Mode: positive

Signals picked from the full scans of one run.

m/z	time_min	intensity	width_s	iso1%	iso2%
512.421	11.92	1.6e1	8	-	-
415.306	11.94	4.2e1	4	-	-
367.324	11.94	1.7e1	4	-	-
145.963	11.94	1.4e1	7	-	-
292.261	11.94	1.0e1	5	-	-
467.362	11.96	2.5e1	10	-	-
533.364	11.96	1.5e1	4	-	-
465.265	11.96	6.1e0	3	-	-
114.021	11.96	6.1e0	3	-	-
442.376	11.96	6.0e0	5	-	-
141.967	11.97	4.3e1	11	-	-
489.260	11.98	2.3e1	5	-	-
371.293	11.99	3.3e1	5	-	-
393.330	11.99	2.7e1	5	-	-
352.312	11.99	2.1e1	4	-	-
468.391	12.00	3.2e1	10	-	-
579.295	12.00	3.0e1	4	-	-
138.974	12.00	6.2e0	5	-	-
241.889	12.01	2.0e1	5	-	-
111.983	12.01	1.3e1	3	-	-
101.010	12.01	7.1e0	4	-	-
165.994	12.02	1.6e1	7	-	-
100.014	12.02	1.1e1	6	-	-
101.508	12.02	1.0e1	13	-	-
403.298	12.02	8.9e0	6	-	-
102.506	12.02	6.1e0	4	-	-
381.346	12.03	2.0e1	4	-	-
140.993	12.03	2.2e1	5	-	-
434.241	12.03	5.3e0	3	-	-
145.960	12.04	1.4e1	6	-	-
518.314	12.04	6.1e0	4	-	-
528.421	12.05	4.2e1	11	-	-
358.272	12.05	1.9e1	3	-	-
139.990	12.06	4.3e1	19	-	-
115.967	12.06	2.3e1	7	-	-
137.979	12.06	1.5e1	5	-	-
117.967	12.06	1.0e1	4	-	-
101.078	12.06	8.1e0	6	-	-
163.994	12.06	6.1e0	7	-	-
454.391	12.08	4.8e1	5	-	-
128.957	12.08	1.9e1	7	-	-
598.283	12.08	1.0e1	5	-	-
349.302	12.08	4.2e1	10	-	-
503.376	12.08	1.2e1	3	-	-
114.974	12.08	6.1e0	4	-	-
411.361	12.09	1.9e1	11	-	-
141.958	12.10	3.0e1	4	-	-
165.987	12.11	1.7e1	7	-	-
144.984	12.11	1.2e1	4	-	-
101.072	12.11	9.1e0	3	-	-
371.279	12.12	3.8e1	2	-	-
449.305	12.12	1.2e1	5	-	-
394.351	12.13	1.9e1	7	-	-
425.370	12.13	1.5e1	3	-	-
142.990	12.13	1.0e1	5	-	-
125.966	12.13	8.1e0	5	-	-
423.336	12.14	2.9e1	3	-	-
327.261	12.14	2.5e1	5	-	-
101.014	12.14	7.9e0	4	-	-
393.335	12.14	2.4e1	9	-	-
512.426	12.14	1.4e1	3	-	-
117.963	12.14	1.2e1	7	-	-
240.112	12.14	8.1e0	5	-	-
113.019	12.16	2.0e1	9	-	-
182.960	12.16	1.7e1	5	-	-
597.310	12.16	1.5e1	5	-	-
460.338	12.16	7.7e0	3	-	-
108.970	12.17	6.4e0	4	-	-
139.991	12.18	4.6e1	10	-	-
115.968	12.18	2.5e1	5	-	-
156.975	12.18	6.1e0	6	-	-
184.989	12.19	3.0e1	6	-	-
459.340	12.19	2.5e1	8	-	-
397.346	12.19	1.6e1	4	-	-
112.978	12.19	5.1e0	4	-	-
291.254	12.19	2.6e1	5	-	-
402.309	12.19	2.5e1	6	-	-
507.272	12.19	9.1e0	7	-	-
125.962	12.19	7.9e0	2	-	-
137.969	12.21	9.1e0	7	-	-
415.306	12.22	4.5e1	4	-	-
140.997	12.22	2.3e1	10	-	-
394.359	12.22	2.1e1	4	-	-
100.011	12.22	9.1e0	4	-	-
178.997	12.22	6.1e0	3	-	-
327.252	12.23	2.4e1	9	-	-
277.184	12.23	2.3e1	9	-	-
102.032	12.23	6.1e0	3	-	-
350.330	12.25	1.7e1	4	-	-
144.982	12.25	1.2e1	5	-	-
101.509	12.25	8.1e0	8	-	-
154.974	12.25	2.3e1	6	-	-
336.308	12.26	2.0e1	4	-	-
241.889	12.27	2.4e1	4	-	-
580.313	12.27	8.1e0	5	-	-
295.214	12.27	5.1e0	4	-	-
113.018	12.28	2.0e1	10	-	-
512.408	12.28	7.1e0	3	-	-
111.525	12.29	3.4e1	5	-	-
112.965	12.29	1.0e1	5	-	-
